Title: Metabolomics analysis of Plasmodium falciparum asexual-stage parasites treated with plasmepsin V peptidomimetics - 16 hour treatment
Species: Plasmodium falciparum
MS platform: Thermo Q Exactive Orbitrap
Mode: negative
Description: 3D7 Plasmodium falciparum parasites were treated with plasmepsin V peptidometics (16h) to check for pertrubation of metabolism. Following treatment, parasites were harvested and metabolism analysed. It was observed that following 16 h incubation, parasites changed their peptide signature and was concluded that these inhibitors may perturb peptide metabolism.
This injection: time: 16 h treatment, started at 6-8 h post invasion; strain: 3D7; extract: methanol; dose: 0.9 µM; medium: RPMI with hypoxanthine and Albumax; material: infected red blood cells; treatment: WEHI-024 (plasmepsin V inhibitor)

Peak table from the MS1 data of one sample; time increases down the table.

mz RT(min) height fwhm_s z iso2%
655.791 0.09 4.7e4 7 - -
188.906 0.11 4.9e4 9 - -
1071.978 0.11 4.7e4 14 - -
188.916 0.13 4.6e4 7 - -
580.816 0.14 7.2e4 6 - -
188.968 0.17 6.7e4 11 - -
738.113 0.19 6.6e4 15 - -
838.391 0.19 4.8e4 6 - -
188.910 0.22 9.1e4 17 - -
100.974 0.22 8.4e4 4 - -
122.952 0.22 6.5e4 5 - -
689.452 0.22 5.6e4 7 - -
951.692 0.24 5.3e4 4 - -
769.773 0.25 8.7e4 9 - -
236.105 0.27 5.2e4 9 - -
822.754 0.29 8.9e4 14 - -
641.826 0.30 8.2e4 8 - -
648.120 0.30 7.7e4 5 - -
420.876 0.30 5.9e4 10 - -
842.765 0.30 4.8e4 10 - -
711.434 0.32 5.3e4 10 - -
774.753 0.32 4.8e4 11 - -
878.213 0.34 5.4e4 8 - -
992.691 0.35 6.4e4 13 - -
1109.637 0.35 4.6e4 6 - -
732.430 0.38 7.6e4 10 - -
683.820 0.38 5.9e4 20 - -
767.748 0.38 5.1e4 14 - -
100.998 0.40 5.1e4 10 - -
122.985 0.40 4.7e4 8 - -
1049.986 0.42 5.8e4 25 - -
838.397 0.45 5.5e4 11 - -
906.738 0.45 5.4e4 8 - -
630.834 0.45 5.0e4 3 - -
655.290 0.48 8.2e4 7 - -
724.775 0.50 8.6e4 17 - -
746.756 0.51 6.3e4 23 - -
536.314 0.53 4.7e4 13 - -
652.792 0.55 7.1e4 28 - -
100.974 0.55 5.7e4 11 - -
228.893 0.55 5.4e4 14 - -
723.460 0.55 5.0e4 11 - -
683.772 0.56 5.7e4 4 - -
758.771 0.58 6.6e4 10 - -
730.784 0.59 7.1e4 11 - -
273.925 0.59 5.0e4 6 - -
228.908 0.61 6.1e4 5 - -
898.210 0.63 6.2e4 9 - -
100.998 0.63 5.8e4 6 - -
652.818 0.64 8.4e4 21 - -
811.763 0.64 6.7e4 12 - -
325.904 0.66 4.8e4 16 - -
716.791 0.69 1.1e5 8 - -
100.993 0.69 5.5e4 14 - -
822.755 0.71 7.8e4 12 - -
710.120 0.71 5.6e4 19 - -
919.700 0.71 5.6e4 9 - -
560.317 0.72 7.7e4 7 - -
100.997 0.72 7.2e4 15 - -
1085.310 0.74 6.5e4 13 - -
932.696 0.74 6.3e4 14 - -
909.036 0.74 6.1e4 7 - -
122.977 0.74 5.5e4 18 - -
486.855 0.76 4.6e4 13 - -
747.790 0.77 7.7e4 21 - -
228.970 0.77 6.0e4 17 - -
122.958 0.77 5.4e4 11 - -
711.433 0.77 5.1e4 6 - -
769.772 0.79 9.2e4 16 - -
719.097 0.79 6.0e4 7 - -
739.432 0.79 5.3e4 10 3 -
1001.335 0.82 7.0e4 8 - -
188.954 0.82 5.9e4 15 - -
1107.298 0.82 4.7e4 7 - -
648.119 0.84 7.8e4 8 - -
873.380 0.85 1.1e5 9 - -
235.170 0.85 5.8e4 20 - -
792.747 0.85 5.3e4 15 - -
100.974 0.87 8.5e4 5 - -
100.999 0.87 8.2e4 4 - -
633.798 0.87 5.0e4 6 - -
303.909 0.89 1.0e5 16 - -
727.782 0.89 8.6e4 4 - -
1120.632 0.89 5.7e4 6 - -
984.177 0.89 5.0e4 13 - -
732.426 0.89 4.8e4 4 - -
886.728 0.90 1.3e5 15 - -
803.070 0.90 7.7e4 8 - -
739.763 0.90 5.8e4 11 - -
792.245 0.92 9.8e4 8 - -
898.712 0.92 5.7e4 8 - -
878.711 0.92 4.6e4 15 - -
754.420 0.93 6.3e4 13 - -
130.087 0.93 4.8e4 9 - -
768.086 0.93 4.6e4 14 - -
811.764 0.95 9.1e4 3 - -
686.783 0.95 5.5e4 7 - -
702.796 0.95 5.1e4 9 - -
652.817 0.97 6.0e4 13 - -
273.925 0.97 4.9e4 7 - -
992.689 1.01 7.2e4 8 - -
820.783 1.01 5.1e4 20 - -
898.707 1.03 4.6e4 8 - -
648.119 1.05 9.2e4 8 - -
125.900 1.06 7.1e4 12 - -
845.229 1.06 6.6e4 10 - -
599.833 1.06 6.6e4 5 - -
1142.618 1.08 1.1e5 19 - -
700.483 1.08 6.2e4 10 - -
979.349 1.10 8.5e4 4 - -
928.721 1.10 6.3e4 8 - -
206.915 1.10 4.9e4 5 - -
220.147 1.10 4.6e4 7 - -
122.977 1.11 6.3e4 10 - -
661.452 1.13 9.3e4 10 - -
188.911 1.13 6.9e4 12 - -
1085.309 1.13 6.5e4 10 - -
228.894 1.13 5.6e4 14 - -
100.979 1.14 7.1e4 31 - -
845.731 1.14 7.1e4 9 - -
1116.640 1.14 7.0e4 20 - -
228.908 1.14 6.9e4 9 - -
730.786 1.14 6.8e4 33 - -
122.958 1.16 5.4e4 16 - -
873.381 1.18 9.3e4 23 - -
758.774 1.18 8.3e4 33 - -
906.739 1.18 5.5e4 11 - -
864.728 1.19 7.0e4 11 - -
547.827 1.19 4.8e4 11 - -
694.809 1.21 9.2e4 11 - -
738.112 1.21 7.7e4 14 - -
917.724 1.21 6.0e4 8 - -
1001.335 1.22 9.1e4 20 - -
754.419 1.22 8.6e4 12 - -
1056.654 1.22 7.0e4 12 - -
811.763 1.22 6.2e4 14 - -
250.145 1.22 5.4e4 6 - -
100.997 1.24 8.9e4 4 - -
100.972 1.24 8.3e4 7 - -
122.950 1.24 7.3e4 9 - -
972.685 1.24 7.2e4 18 - -
122.983 1.24 6.9e4 10 - -
878.213 1.24 6.3e4 16 2 -
144.996 1.24 5.2e4 10 - -
233.155 1.24 5.1e4 11 - -
652.816 1.26 7.8e4 26 - -
683.820 1.26 6.1e4 32 - -
682.128 1.26 6.0e4 11 - -
122.978 1.27 6.6e4 4 - -
739.261 1.29 1.0e5 17 - -
727.781 1.29 6.1e4 11 - -
732.429 1.29 5.2e4 9 - -
168.962 1.29 5.2e4 12 - -
684.111 1.31 5.3e4 7 - -
580.815 1.31 5.2e4 13 - -
228.894 1.32 8.2e4 6 - -
825.228 1.32 6.4e4 7 - -
228.978 1.32 6.0e4 10 - -
702.794 1.32 5.6e4 11 - -
122.977 1.32 5.4e4 6 - -
790.074 1.32 5.1e4 4 - -
641.825 1.34 6.7e4 9 - -
822.755 1.34 6.1e4 8 - -
1071.979 1.34 5.7e4 12 - -
121.030 1.34 5.4e4 18 - -
188.911 1.35 1.2e5 10 - -
188.972 1.35 1.2e5 11 - -
122.985 1.35 8.9e4 9 - -
100.998 1.35 8.7e4 7 - -
206.987 1.35 5.1e4 10 - -
758.780 1.37 1.1e5 17 - -
100.974 1.37 1.0e5 6 - -
122.953 1.37 9.0e4 13 - -
227.202 1.37 7.9e4 11 - -
325.904 1.37 6.4e4 6 - -
1037.658 1.37 6.3e4 36 - -
144.955 1.37 5.8e4 14 - -
100.979 1.37 5.8e4 15 - -
206.917 1.37 5.6e4 6 - -
579.277 1.37 5.1e4 18 - -
833.745 1.39 1.2e5 4 - -
221.155 1.39 6.5e4 10 - -
100.994 1.39 6.4e4 17 - -
710.121 1.39 5.7e4 23 - -
1056.652 1.39 5.3e4 4 - -
212.075 1.39 5.0e4 13 - -
228.968 1.39 4.7e4 10 - -
101.061 1.40 1.1e5 33 - -
1049.986 1.42 6.6e4 15 - -
951.195 1.42 4.7e4 13 - -
643.798 1.43 1.4e5 62 - -
188.907 1.43 7.6e4 10 - -
984.175 1.43 7.3e4 24 - -
754.419 1.43 7.0e4 7 - -
724.774 1.43 6.8e4 11 - -
228.888 1.43 6.6e4 11 - -
666.781 1.45 8.4e4 8 - -
739.433 1.45 5.1e4 38 - -
284.268 1.47 7.6e4 8 - -
188.963 1.47 6.5e4 13 - -
